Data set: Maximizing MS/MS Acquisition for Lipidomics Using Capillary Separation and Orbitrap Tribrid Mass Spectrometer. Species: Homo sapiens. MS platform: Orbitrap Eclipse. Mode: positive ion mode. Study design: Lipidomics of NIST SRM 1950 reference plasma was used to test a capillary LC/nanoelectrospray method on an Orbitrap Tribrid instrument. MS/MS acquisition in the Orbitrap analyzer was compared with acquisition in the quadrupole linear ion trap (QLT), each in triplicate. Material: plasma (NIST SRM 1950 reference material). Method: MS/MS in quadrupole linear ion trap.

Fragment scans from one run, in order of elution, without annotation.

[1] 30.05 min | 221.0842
44.9050 (32), 56.9750 (65), 68.9890 (24), 72.9891 (180), 74.0320 (29), 75.0451 (72), 81.1131 (31), 82.9640 (27), 89.0420 (20), 91.0321 (145), 92.1120 (24), 93.0830 (82), 94.9951 (39), 97.1060 (21), 98.9950 (21), 105.0160 (20), 107.1141 (40), 109.1201 (31), 121.1290 (45), 135.1690 (30), 139.0351 (33), 148.9740 (999), 163.0171 (26), 167.0910 (29), 177.0770 (88), 181.0260 (26), 205.0640 (22), 209.0220 (109)

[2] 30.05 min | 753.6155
86.0591 (38), 184.0760 (999), 185.0330 (294), 186.0641 (112), 570.5250 (71)

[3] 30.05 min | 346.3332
54.9630 (352), 56.9320 (989), 57.9841 (219), 67.0450 (593), 69.0351 (717), 71.0310 (257), 72.0530 (317), 73.0040 (355), 74.0581 (231), 75.0780 (269), 79.1001 (187), 81.0541 (898), 82.0290 (217), 84.0490 (263), 87.0680 (288), 93.1080 (356), 95.0440 (697), 96.1080 (276), 98.0091 (252), 99.0790 (552), 102.0301 (162), 109.0950 (302), 111.0821 (309), 121.1320 (875), 135.0400 (999), 149.0551 (306), 172.2040 (176), 254.2030 (165)

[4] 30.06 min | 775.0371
86.0291 (53), 104.0011 (23), 124.9990 (28), 147.0040 (28), 184.0360 (999), 185.0650 (73), 314.3380 (322), 315.2910 (699), 383.7510 (28), 425.7770 (41), 467.8530 (34), 509.9690 (81), 513.8181 (31), 541.9020 (52), 577.8710 (27), 592.5250 (27), 604.9780 (28), 714.9870 (34)

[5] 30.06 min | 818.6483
86.0071 (106), 146.8741 (60), 184.0291 (999), 185.0210 (68), 185.9250 (22), 613.7380 (41), 635.5891 (166), 758.6120 (25), 759.5101 (226)

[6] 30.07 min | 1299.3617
239.1571 (129), 281.9320 (117), 284.9150 (166), 285.7660 (138), 287.1051 (341), 298.8980 (449), 299.2310 (179), 300.9910 (204), 306.0970 (109), 325.8831 (144), 355.0831 (739), 355.8170 (291), 356.2570 (427), 356.9331 (337), 357.3451 (149), 358.3391 (160), 359.0561 (999), 359.8850 (230), 361.1570 (361), 374.1051 (211), 377.2771 (189), 402.8760 (127), 415.8331 (219), 416.2010 (117), 507.9330 (169), 790.5740 (158), 1040.3771 (134), 1203.3361 (132)

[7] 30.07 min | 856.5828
78.9680 (23), 92.9190 (25), 146.8940 (133), 184.0850 (667), 185.0251 (57), 186.1210 (23), 351.4311 (21), 506.4610 (59), 511.5750 (67), 620.5450 (23), 649.5630 (36), 651.5690 (62), 673.5510 (999), 674.0991 (34), 797.0880 (41), 797.5350 (415)

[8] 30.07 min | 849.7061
83.0790 (24), 85.9900 (109), 125.0450 (21), 146.9200 (122), 184.0600 (999), 185.0150 (75), 643.6381 (22), 644.6381 (164), 665.6490 (28), 666.6310 (182), 789.6120 (42), 790.6461 (493)

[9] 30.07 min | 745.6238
146.9241 (36), 184.1001 (999), 185.0721 (117), 604.5861 (100), 621.5060 (101)

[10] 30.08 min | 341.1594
55.0191 (149), 56.9751 (167), 66.9670 (37), 69.0091 (33), 70.9860 (149), 72.9871 (999), 74.9080 (38), 80.9710 (62), 83.1080 (61), 85.0890 (116), 91.0530 (984), 92.9490 (21), 95.0210 (95), 99.0561 (688), 109.1440 (42), 117.0570 (22), 123.0540 (61), 138.9720 (24), 145.1070 (24), 154.9090 (27), 187.1340 (22), 202.1431 (29), 267.1960 (21), 269.1650 (44), 285.2120 (62), 299.0401 (27), 323.1000 (33), 325.0830 (304)

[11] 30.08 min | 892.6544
86.0371 (76), 104.0850 (32), 147.0480 (26), 184.0500 (999), 264.2600 (334), 282.2030 (25), 314.1700 (50), 315.0670 (30), 315.3710 (79), 602.4900 (25), 614.6691 (60), 615.0380 (20), 620.5610 (38), 623.3570 (22), 624.5710 (32), 632.5020 (24), 632.8970 (70), 649.4300 (53), 748.5901 (98), 794.6310 (44), 795.0470 (24), 807.6901 (61), 875.4330 (24)

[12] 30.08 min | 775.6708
86.0490 (112), 146.9430 (190), 184.1140 (999), 185.0580 (202), 186.0520 (53), 315.3050 (32), 316.2521 (24), 385.3030 (42), 571.6351 (116), 592.5280 (45), 593.5900 (324), 652.6480 (172), 716.9620 (33), 717.5630 (173)

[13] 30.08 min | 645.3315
72.9840 (97), 74.9580 (71), 97.0590 (49), 158.9791 (429), 182.1330 (45), 183.9981 (78), 257.1560 (46), 262.2280 (141), 263.2680 (220), 272.0990 (62), 281.3381 (58), 312.0230 (62), 313.2451 (55), 339.2800 (152), 363.3820 (73), 390.9731 (52), 404.9640 (72), 405.3621 (91), 406.8210 (52), 407.2070 (352), 454.9440 (90), 463.0830 (127), 480.4710 (45), 481.4030 (56), 489.2130 (52), 545.2540 (999), 546.9180 (52), 627.3950 (953)

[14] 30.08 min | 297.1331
57.0180 (194), 68.9680 (173), 70.9351 (88), 73.0540 (74), 75.0250 (46), 80.9790 (122), 85.0690 (125), 90.9820 (355), 93.0421 (133), 95.0321 (138), 97.0840 (137), 109.1261 (60), 111.0941 (115), 121.0781 (152), 125.0310 (51), 133.0600 (82), 138.9540 (72), 149.0000 (47), 199.0341 (57), 225.0710 (265), 226.0450 (160), 227.0040 (999), 228.8971 (162), 237.1600 (53), 279.2490 (117), 280.8570 (77), 281.2000 (88), 282.9620 (138)

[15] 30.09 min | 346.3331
55.9430 (320), 58.0260 (275), 67.0271 (314), 69.0140 (538), 70.0090 (442), 71.0900 (271), 81.0860 (903), 83.0890 (425), 84.0590 (363), 89.1211 (223), 95.0460 (999), 96.0940 (450), 97.1100 (900), 98.0850 (565), 98.9960 (568), 101.0731 (287), 109.1170 (416), 111.1490 (444), 112.0731 (248), 121.0640 (387), 125.0070 (397), 133.1310 (279), 135.0190 (657), 137.0441 (290), 219.0621 (302), 234.9611 (264), 273.1970 (442), 329.3080 (649)

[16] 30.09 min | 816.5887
86.0791 (49), 184.0930 (999), 185.0850 (228), 186.0190 (136), 633.6071 (46), 757.6320 (86)

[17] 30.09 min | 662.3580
66.8941 (52), 74.0930 (59), 74.9920 (53), 81.0551 (60), 97.1131 (46), 121.0260 (42), 123.0750 (48), 158.9640 (131), 184.0501 (69), 262.1760 (142), 271.3391 (47), 289.2751 (52), 324.9870 (42), 339.3380 (238), 363.3681 (70), 389.3090 (39), 407.0060 (133), 425.7081 (51), 426.4321 (45), 453.4510 (42), 496.0231 (47), 538.2040 (41), 545.3361 (460), 626.6260 (56), 627.3730 (999), 627.7900 (64), 644.5550 (43), 645.3150 (163)

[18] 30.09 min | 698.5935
67.0080 (77), 73.0930 (43), 82.9841 (39), 95.0650 (65), 109.1010 (39), 113.0380 (38), 146.9311 (34), 149.0210 (104), 167.0241 (107), 184.1530 (38), 221.1511 (297), 225.0240 (306), 226.9890 (59), 239.0930 (646), 295.1210 (231), 298.8970 (224), 299.2161 (122), 313.0140 (88), 369.1201 (210), 425.3701 (999), 439.1681 (41), 515.3970 (52), 523.5930 (46), 551.5200 (660), 551.9691 (87), 577.6240 (53), 634.8871 (56), 639.2271 (76)

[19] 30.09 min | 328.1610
71.0070 (37), 73.0310 (105), 76.0300 (40), 81.1031 (30), 83.0691 (36), 84.9130 (64), 99.0950 (253), 102.0500 (42), 127.0161 (28), 148.9560 (43), 153.1081 (45), 154.0700 (80), 171.9060 (28), 176.2141 (30), 221.1040 (794), 224.9850 (390), 226.7800 (49), 227.0900 (41), 229.0890 (35), 229.9850 (43), 233.9790 (130), 239.0611 (999), 250.9550 (41), 252.0490 (45), 267.9371 (58), 283.1011 (36), 285.9651 (42), 310.2681 (84)

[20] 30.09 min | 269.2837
54.9681 (295), 56.9321 (55), 69.0480 (47), 71.0520 (23), 95.0630 (21), 97.0560 (25), 99.0051 (999), 109.0950 (22), 125.0910 (23), 213.2280 (23)

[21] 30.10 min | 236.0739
55.9270 (133), 56.9641 (340), 58.0030 (140), 58.9150 (65), 71.0701 (29), 77.0390 (107), 86.9851 (29), 94.9750 (365), 102.1060 (36), 104.1150 (212), 105.1011 (83), 107.0671 (35), 115.0981 (33), 123.0270 (43), 133.0940 (44), 134.0420 (32), 135.0390 (33), 140.9990 (447), 143.0930 (25), 148.0310 (27), 158.9651 (30), 171.1010 (69), 178.9610 (66), 180.0031 (287), 190.2091 (45), 218.2140 (57), 219.0600 (999), 219.8281 (33)

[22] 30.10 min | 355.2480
56.9781 (161), 67.0090 (29), 68.9700 (24), 71.0250 (33), 73.0180 (654), 74.9720 (39), 84.9970 (49), 91.1271 (678), 95.0080 (49), 109.0910 (55), 112.9980 (30), 120.9820 (35), 147.0400 (54), 149.0581 (26), 159.0260 (22), 165.0350 (63), 174.9861 (37), 197.1181 (25), 203.1330 (26), 221.1211 (43), 231.1501 (36), 239.1190 (26), 249.1410 (121), 267.0530 (51), 268.9040 (151), 277.0950 (29), 285.0360 (999), 337.2670 (22)

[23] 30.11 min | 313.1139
54.9660 (32), 56.9400 (26), 90.9751 (999), 99.0411 (125), 148.9810 (480), 225.0610 (29)

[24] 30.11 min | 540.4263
85.0161 (33), 102.0681 (102), 123.0900 (172), 133.0381 (83), 150.0811 (42), 202.1900 (90), 203.0931 (33), 223.9570 (64), 225.2751 (36), 283.1161 (90), 284.0550 (79), 285.1161 (59), 294.1721 (46), 300.0980 (82), 301.1610 (51), 302.0840 (38), 303.0520 (54), 327.2671 (36), 334.7211 (105), 340.4020 (999), 360.9460 (46), 439.0381 (49), 456.4530 (44), 470.5370 (33), 493.5130 (38), 522.6310 (31), 523.2150 (70), 526.7910 (33)

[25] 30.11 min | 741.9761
184.1091 (396), 185.0811 (152), 382.6771 (104), 397.7190 (145), 398.8450 (66), 410.8160 (586), 424.8260 (97), 425.8770 (291), 439.7750 (119), 452.7941 (566), 453.3350 (52), 467.7930 (397), 481.7001 (68), 482.8210 (53), 493.9550 (55), 494.8581 (470), 509.0420 (71), 509.6750 (482), 510.0391 (294), 510.5240 (50), 512.9860 (102), 523.7760 (206), 536.9200 (999), 576.9980 (79), 618.8860 (867), 682.6121 (79), 699.9360 (138), 723.9960 (75)

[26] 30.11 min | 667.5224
68.9770 (26), 83.0561 (40), 95.0940 (41), 97.0161 (46), 109.0851 (23), 111.1080 (35), 135.1150 (35), 264.2021 (45), 265.1981 (28), 282.2960 (77), 283.2961 (45), 299.9420 (30), 300.3560 (89), 301.1981 (89), 361.2721 (22), 429.2180 (32), 443.2100 (30), 471.4001 (22), 485.2241 (28), 498.4100 (22), 499.4260 (90), 542.7160 (25), 543.5500 (109), 555.4380 (969), 610.9490 (55), 611.5051 (999), 631.7320 (76), 649.7040 (357)

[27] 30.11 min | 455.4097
57.0241 (347), 80.9750 (166), 108.9240 (155), 111.0881 (495), 115.1121 (130), 143.1890 (175), 149.0421 (400), 154.1591 (102), 167.0711 (639), 187.8261 (154), 201.8630 (106), 213.0621 (207), 215.0270 (123), 231.0381 (999), 238.0450 (102), 266.7430 (122), 315.1141 (166), 329.3060 (126), 343.0620 (382), 349.2040 (114), 357.6630 (220), 358.0630 (199), 381.3161 (284), 383.6890 (129), 384.7310 (214), 399.1771 (250), 420.1390 (170), 437.3770 (147)

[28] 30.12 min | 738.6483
184.0141 (999), 185.0850 (229), 186.0400 (70), 313.1941 (49), 535.7810 (21), 599.5820 (132), 617.9501 (26), 681.5281 (77)

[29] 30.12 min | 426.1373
56.9670 (127), 58.9441 (99), 69.1030 (98), 70.8881 (109), 80.9260 (65), 85.0960 (152), 89.0111 (74), 95.0090 (119), 96.9891 (96), 101.0640 (395), 107.0941 (78), 121.0790 (62), 204.2101 (80), 219.0871 (64), 229.0081 (999), 230.8360 (73), 270.9970 (698), 282.3320 (79), 326.3421 (74), 340.2771 (70), 349.0800 (207), 354.7410 (117), 355.8230 (665), 356.1340 (252), 356.7580 (97), 383.6710 (388), 384.1840 (183), 409.2220 (128)

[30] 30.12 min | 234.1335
56.9880 (999), 81.0180 (31), 83.0601 (21), 95.0790 (54), 100.9490 (66), 105.0170 (31), 107.1420 (36), 109.1080 (41), 119.1510 (34), 121.0650 (30), 123.0330 (89), 133.0821 (34), 135.0450 (23), 137.0191 (24), 147.0590 (36), 150.9361 (22), 161.0450 (38), 174.2090 (25), 175.1370 (36), 179.0500 (996), 193.1620 (33), 216.8990 (26), 217.2630 (46), 219.1540 (29)

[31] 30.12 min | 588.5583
80.9820 (66), 83.0560 (38), 89.0610 (54), 94.9781 (48), 96.0791 (34), 97.1240 (42), 109.0611 (48), 135.1161 (30), 225.1710 (57), 236.1291 (80), 248.2120 (30), 250.1290 (401), 254.2680 (103), 262.2640 (999), 264.2230 (43), 272.2180 (79), 280.2271 (132), 299.2560 (460), 345.2570 (40), 346.3440 (386), 356.7300 (58), 371.8080 (47), 398.7141 (73), 413.8350 (37), 440.9550 (77), 482.9840 (32), 553.5270 (169), 570.5690 (303)

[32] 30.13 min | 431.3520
56.9200 (143), 68.9990 (92), 71.0900 (219), 72.9131 (167), 80.9680 (142), 123.0801 (90), 132.9510 (89), 149.0530 (193), 151.1430 (139), 165.0050 (306), 167.0840 (999), 176.9040 (80), 179.1250 (107), 181.0310 (98), 189.1351 (172), 193.0480 (188), 203.1270 (91), 207.0630 (159), 217.0600 (101), 219.2620 (101), 220.8760 (120), 343.0870 (165), 344.9071 (124), 359.7010 (107), 360.9570 (949), 375.1670 (94), 403.3600 (109), 413.1801 (230)

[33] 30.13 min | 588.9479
250.2150 (90), 262.3191 (467), 346.2720 (123), 355.8870 (160), 357.0260 (791), 370.8521 (94), 371.4331 (337), 371.8621 (587), 372.7480 (120), 388.8391 (74), 397.6900 (71), 398.0570 (112), 398.3810 (111), 398.8570 (999), 412.7340 (74), 413.4970 (356), 413.9391 (210), 430.9220 (206), 438.7470 (79), 440.8370 (688), 455.9081 (337), 472.0030 (93), 481.9560 (93), 482.9951 (262), 504.9171 (70), 547.0130 (111), 570.7761 (93), 571.1411 (93)

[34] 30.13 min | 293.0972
56.9530 (183), 58.9400 (169), 69.0260 (69), 71.0731 (73), 81.1100 (59), 83.0330 (47), 85.0380 (54), 95.0770 (126), 101.1330 (978), 106.9340 (102), 109.0290 (143), 121.1230 (69), 122.9881 (999), 135.0851 (77), 137.1480 (58), 149.0000 (438), 153.0470 (54), 163.0061 (60), 169.0480 (70), 177.0391 (43), 181.0150 (77), 197.0701 (181), 209.1700 (95), 219.0290 (55), 225.0270 (47), 237.1010 (134), 251.1970 (60), 275.0930 (100)

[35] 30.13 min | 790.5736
86.0550 (43), 147.0040 (22), 162.9881 (23), 184.0830 (823), 184.9900 (298), 186.0880 (169), 186.9700 (29), 314.3621 (999), 608.3331 (30), 732.5200 (110), 774.3990 (260)

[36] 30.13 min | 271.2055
54.9600 (665), 56.9460 (836), 68.9710 (406), 70.9651 (612), 80.9570 (289), 88.0530 (776), 95.0170 (582), 99.0501 (377), 100.0190 (249), 109.0601 (714), 123.1240 (385), 130.0840 (633), 140.9570 (262), 142.0380 (999), 147.0161 (519), 149.0950 (363), 159.0040 (506), 173.0560 (464), 175.1850 (400), 187.1760 (272), 197.1120 (531), 201.0521 (568), 211.2061 (404), 215.0130 (305), 228.7900 (455), 229.2150 (723), 243.2720 (297), 253.0200 (481)

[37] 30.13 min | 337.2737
55.0141 (160), 57.0071 (708), 58.9110 (318), 67.0090 (407), 70.9500 (185), 81.0901 (581), 83.0441 (769), 85.0380 (237), 95.0680 (909), 96.9830 (359), 104.9960 (216), 107.0740 (296), 109.0730 (385), 110.9661 (183), 119.0710 (176), 123.1550 (370), 135.0160 (190), 137.0571 (305), 161.1590 (214), 221.1160 (697), 231.1370 (268), 235.0950 (174), 239.0971 (224), 249.1600 (812), 277.1830 (999), 281.0001 (183), 295.0230 (204), 319.0730 (170)

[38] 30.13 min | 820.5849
86.0960 (62), 146.9220 (22), 184.1230 (999), 185.0810 (25), 637.5510 (48), 761.6180 (101)

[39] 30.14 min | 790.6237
184.0890 (999), 185.0820 (243), 186.0210 (107), 607.6000 (29), 731.5300 (54), 790.6221 (91)

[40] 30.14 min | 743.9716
184.0750 (531), 356.7801 (111), 384.4450 (99), 384.8230 (107), 399.7250 (110), 412.9460 (238), 427.7191 (233), 428.1010 (106), 428.9960 (70), 441.7030 (115), 442.8910 (75), 454.6510 (277), 455.0480 (160), 469.4570 (80), 469.8920 (263), 483.7160 (124), 484.8820 (92), 496.8611 (489), 510.9431 (73), 511.8700 (646), 512.4620 (89), 526.1600 (141), 537.8721 (80), 538.8710 (999), 578.5230 (71), 578.9380 (119), 620.8281 (868), 702.0211 (75)

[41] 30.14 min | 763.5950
86.0751 (41), 184.0390 (999), 185.0710 (306), 186.0780 (168), 187.0381 (21), 286.2590 (35), 639.6900 (79)

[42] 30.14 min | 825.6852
86.0820 (45), 125.0110 (22), 184.1071 (999), 185.0070 (107)

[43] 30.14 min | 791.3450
86.0831 (59), 184.0461 (999), 185.9890 (22), 264.3030 (24), 314.2870 (92), 315.3210 (212), 587.5600 (35), 609.5721 (30), 651.6930 (63), 733.5760 (80), 775.3780 (96)

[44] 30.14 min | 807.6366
86.0080 (75), 125.0080 (22), 146.9521 (73), 184.0381 (999), 185.0370 (137), 361.2080 (28), 362.2650 (32), 602.5790 (45), 623.6370 (29), 624.5630 (320), 748.5660 (171)

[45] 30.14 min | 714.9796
355.8000 (372), 383.8420 (912), 398.6801 (338), 399.8010 (161), 424.7950 (266), 425.7460 (776), 426.2981 (116), 440.3440 (92), 440.9190 (320), 466.8530 (141), 467.9790 (783), 471.7020 (130), 482.8440 (422), 494.9010 (140), 509.9250 (999), 513.8881 (431), 514.8810 (110), 521.0030 (106), 525.8210 (85), 535.7811 (109), 536.9351 (115), 541.8640 (265), 542.4301 (89), 562.9500 (158), 564.1310 (106), 578.0030 (471), 590.9321 (249), 605.0870 (482)

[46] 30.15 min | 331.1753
54.9501 (66), 56.9571 (154), 68.9910 (68), 71.0741 (68), 72.8791 (46), 81.0620 (111), 83.0890 (63), 85.0950 (45), 91.0430 (137), 95.1030 (164), 97.0320 (66), 99.0141 (999), 108.0071 (73), 111.1280 (72), 121.1030 (49), 123.0320 (117), 137.1071 (52), 149.0670 (66), 156.9190 (56), 163.0411 (48), 177.1230 (53), 229.0080 (50), 257.2570 (58), 271.1090 (49), 275.2350 (51), 284.9601 (60), 313.3440 (94), 331.1711 (350)

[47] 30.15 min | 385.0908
73.0451 (163), 91.0190 (138), 99.0171 (90), 102.0721 (67), 123.0531 (24), 149.0330 (167), 166.9290 (129), 202.0511 (31), 221.1100 (368), 225.0251 (999), 226.9651 (147), 239.0500 (379), 281.0941 (46), 295.1350 (139), 299.1240 (187), 313.1880 (39), 329.0960 (34), 334.6930 (25), 356.7350 (626)

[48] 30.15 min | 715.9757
184.1730 (475), 356.7440 (165), 357.7870 (202), 384.7160 (167), 385.7370 (999), 399.8540 (194), 400.9410 (177), 402.1440 (194), 426.9400 (250), 427.4460 (353), 427.8800 (613), 456.0741 (183), 468.7310 (197), 469.7010 (882), 480.6511 (191), 483.7791 (377), 484.9081 (316), 494.6670 (207), 495.2220 (199), 510.8400 (408), 511.7590 (486), 512.0930 (646), 515.6970 (362), 516.0310 (230), 543.8441 (296), 579.9570 (950), 606.8450 (698), 607.2031 (205)

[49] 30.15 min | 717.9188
184.0580 (999), 358.7450 (59), 385.6780 (63), 386.7910 (190), 400.7830 (117), 427.9220 (57), 428.8020 (322), 443.5060 (60), 444.0041 (47), 469.8970 (75), 470.8210 (140), 471.2851 (55), 474.4831 (45), 485.8920 (92), 495.9400 (66), 497.9081 (46), 509.9261 (45), 511.0400 (44), 511.8911 (48), 512.9740 (161), 523.7150 (56), 524.1570 (48), 528.8500 (48), 545.1890 (48), 565.7820 (95), 580.9250 (201), 594.0220 (96), 608.0280 (51)

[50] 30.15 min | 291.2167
54.9360 (192), 57.0010 (787), 69.0500 (263), 80.9790 (226), 85.0010 (384), 95.0030 (317), 99.0831 (207), 104.9460 (438), 107.1411 (204), 109.1460 (294), 121.0790 (999), 123.0771 (426), 133.0430 (189), 135.0890 (219), 147.0230 (234), 148.9710 (151), 153.0580 (148), 156.9961 (190), 160.9550 (174), 197.0270 (404), 203.1740 (296), 205.1151 (142), 213.1111 (153), 217.1650 (182), 231.0851 (157), 235.1950 (165), 255.1320 (199), 273.1841 (515)

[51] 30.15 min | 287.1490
55.0840 (204), 56.9111 (240), 63.0111 (171), 72.9700 (143), 80.9870 (225), 83.0440 (176), 84.9810 (130), 95.0041 (170), 97.0920 (119), 99.0950 (999), 107.0101 (219), 109.0551 (269), 111.1320 (576), 121.0300 (151), 123.1650 (211), 124.9390 (191), 132.8830 (153), 135.0380 (185), 156.9740 (120), 160.9650 (490), 163.1300 (169), 175.1680 (157), 185.1040 (139), 199.0080 (128), 259.0341 (159), 269.0090 (401), 269.3340 (192), 270.9561 (132)
